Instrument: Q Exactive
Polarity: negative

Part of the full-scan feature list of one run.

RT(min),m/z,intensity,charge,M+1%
8.46,317.016,1.8e5,-,-
8.46,391.066,1.5e5,-,-
8.46,226.939,1.3e5,-,-
8.46,288.976,1.1e5,-,-
8.48,202.973,4.3e5,-,-
8.48,152.996,4.3e5,-,-
8.48,217.036,4.0e5,-,-
8.48,110.025,3.8e5,-,-
8.48,86.001,3.4e5,-,-
8.48,307.032,3.0e5,1,5
8.48,131.035,2.2e5,-,-
8.48,359.024,1.6e5,-,-
8.48,312.011,1.5e5,-,-
8.48,361.059,1.2e5,-,-
8.50,306.019,1.2e5,-,-
8.50,269.879,2.6e5,-,-
8.50,224.941,2.5e5,-,-
8.50,371.048,2.3e5,-,-
8.50,320.063,1.8e5,-,-
8.50,336.058,1.8e5,-,-
8.50,335.027,1.6e5,-,-
8.50,376.026,1.4e5,-,-
8.50,323.080,1.2e5,-,-
8.50,337.059,1.1e5,-,-
8.50,255.063,9.6e4,-,-
8.53,196.986,4.5e5,-,-
8.53,322.047,3.8e5,-,-
8.53,175.014,3.6e5,-,-
8.53,222.992,2.8e5,-,-
8.53,117.008,2.2e5,-,-
8.53,238.979,1.9e5,-,-
8.53,319.048,1.4e5,-,-
8.53,319.068,1.3e5,-,-
8.53,322.059,1.2e5,-,-
8.53,377.054,1.0e5,-,-
8.55,379.034,7.3e4,-,-
8.55,298.026,4.1e4,-,-
8.55,112.988,3.5e5,-,-
8.55,246.058,3.0e5,-,-
8.55,317.068,2.4e5,-,-
8.55,339.047,2.1e5,-,-
8.55,316.037,1.8e5,-,-
8.55,247.047,1.5e5,-,-
8.55,594.114,1.4e5,-,-
8.55,313.017,1.3e5,-,-
8.55,356.103,1.3e5,-,-
8.55,366.068,1.3e5,-,-
8.55,358.016,1.3e5,-,-
8.55,315.034,1.0e5,-,-
8.57,291.050,5.4e4,-,-
8.57,333.028,3.9e4,-,-
8.58,244.023,3.7e5,-,-
8.58,215.033,3.3e5,-,-
8.58,228.010,3.1e5,-,-
8.58,299.022,2.8e5,-,-
8.58,214.013,2.6e5,-,-
8.58,154.015,2.1e5,-,-
8.58,92.928,1.4e5,-,-
8.58,248.055,1.4e5,-,-
8.58,318.047,1.3e5,-,-
8.58,343.030,8.7e4,-,-
8.58,306.076,8.5e4,-,-
8.60,228.000,5.1e5,-,-
8.60,391.033,4.8e5,1,23
8.60,160.842,4.6e5,-,-
8.60,350.055,3.9e5,-,-
8.60,345.028,2.5e5,1,30
8.60,271.876,2.0e5,-,-
8.60,278.929,1.8e5,-,-
8.60,297.047,1.8e5,-,-
8.60,222.992,1.8e5,-,-
8.60,367.015,1.7e5,-,-
8.60,245.031,1.4e5,-,-
8.60,246.020,1.4e5,-,-
8.60,344.032,1.3e5,-,-
8.60,362.054,1.3e5,-,-
8.60,304.037,1.2e5,-,-
8.60,245.078,1.1e5,-,-
8.60,305.856,1.1e5,-,-
8.60,249.043,1.0e5,-,-
8.60,229.000,9.9e4,-,-
8.60,405.068,7.4e4,-,-
8.63,248.974,2.8e5,-,-
8.63,440.086,2.7e5,1,29
8.63,304.068,2.4e5,-,-
8.63,305.033,1.9e5,-,-
8.63,390.037,1.3e5,-,-
8.63,437.075,1.2e5,-,-
8.63,237.125,1.1e5,-,-
8.63,438.053,1.0e5,-,-
8.63,374.054,8.6e4,-,-
8.63,330.021,7.9e4,-,-
8.65,116.035,1.8e5,-,-
8.65,285.025,9.7e4,-,-
8.65,256.966,6.6e4,-,-
8.68,134.046,4.5e5,-,-
8.68,279.070,3.9e5,-,-
8.68,242.080,3.8e5,-,-
8.68,123.062,3.0e5,-,-
8.68,135.039,1.8e5,-,-
8.68,209.990,1.5e5,-,-
8.68,389.057,1.3e5,-,-
8.68,305.052,1.2e5,-,-
8.68,364.107,1.1e5,1,9
8.68,279.183,8.8e4,-,-
8.68,353.038,8.6e4,-,-
8.68,315.020,8.0e4,-,-
8.68,297.024,7.9e4,-,-
8.68,276.045,7.0e4,-,-
8.68,394.082,6.9e4,-,-
8.68,227.016,6.8e4,-,-
8.68,401.110,6.8e4,-,-
8.68,357.031,6.8e4,-,-
8.68,244.986,6.4e4,-,-
8.68,377.053,6.3e4,-,-
8.68,372.051,6.2e4,-,-
8.70,402.118,1.4e5,1,13
8.70,292.073,5.2e5,1,5
8.70,154.062,3.8e5,-,-
8.70,179.020,3.6e5,-,-
8.70,101.005,2.5e5,-,-
8.70,271.067,2.1e5,-,-
8.70,231.051,1.8e5,-,-
8.70,391.002,1.6e5,1,8
8.70,142.051,1.4e5,-,-
8.70,295.013,1.4e5,-,-
8.70,369.014,1.3e5,-,-
8.70,307.057,1.1e5,-,-
8.70,145.030,1.0e5,-,-
8.70,341.020,9.7e4,-,-
8.70,323.080,9.6e4,-,-
8.70,227.202,9.5e4,-,-
8.70,318.084,8.8e4,-,-
8.70,277.145,8.7e4,-,-
8.70,263.058,7.8e4,-,-
8.70,316.061,7.4e4,-,-
8.70,229.036,7.1e4,-,-
8.70,254.970,6.8e4,-,-
8.70,332.061,6.6e4,-,-
8.70,288.976,6.3e4,-,-
8.70,233.155,6.2e4,-,-
8.70,435.077,6.0e4,-,-
8.70,237.062,5.9e4,-,-
8.70,419.048,5.8e4,-,-
8.70,431.050,5.6e4,-,-
8.70,357.057,5.4e4,-,-
8.70,326.073,5.1e4,-,-
8.70,446.991,5.0e4,-,-
8.72,448.123,1.3e5,-,-
8.72,278.179,6.3e4,-,-
8.73,344.079,2.6e5,-,-
8.73,392.134,2.3e5,-,-
8.73,293.050,1.6e5,-,-
8.73,165.030,1.1e5,-,-
8.73,405.086,9.4e4,-,-
8.73,114.056,9.3e4,-,-
8.73,290.089,7.9e4,-,-
8.73,237.004,7.4e4,-,-
8.73,309.095,6.5e4,-,-
8.73,310.079,5.2e4,-,-
8.73,456.064,5.0e4,-,-
8.73,276.074,4.9e4,-,-
8.73,247.955,4.4e4,-,-
8.73,373.071,4.2e4,-,-
8.73,234.062,4.0e4,-,-
8.73,316.117,3.9e4,-,-
8.75,144.969,4.7e5,-,-
8.75,141.031,3.9e5,-,-
8.75,133.015,1.8e5,-,-
8.75,466.134,1.1e5,-,-
8.75,227.016,5.1e4,-,-
8.75,341.038,4.9e4,-,-
8.75,238.008,4.9e4,-,-
8.75,112.041,4.9e4,-,-
8.75,430.113,4.7e4,-,-
8.75,408.097,4.5e4,-,-
8.75,324.066,4.4e4,-,-
8.75,279.101,4.3e4,-,-
8.77,309.104,8.3e4,-,-
8.77,500.127,3.9e4,-,-
8.77,318.097,4.8e5,1,11
8.77,134.990,4.4e5,-,-
8.77,165.020,3.2e5,-,-
8.77,101.005,2.4e5,-,-
8.77,440.153,1.7e5,-,-
8.77,278.933,1.7e5,-,-
8.77,256.096,1.6e5,-,-
8.77,192.989,1.5e5,-,-
8.77,197.022,1.4e5,-,-
8.77,393.079,1.4e5,-,-
8.77,237.125,1.1e5,-,-
8.77,159.067,8.6e4,-,-
8.77,233.011,6.5e4,-,-
8.77,246.020,5.9e4,-,-
8.77,420.129,5.7e4,-,-
8.77,344.980,5.6e4,-,-
8.77,244.047,5.5e4,-,-
8.77,487.040,5.4e4,-,-
8.77,172.949,5.2e4,-,-
8.77,243.084,5.1e4,-,-
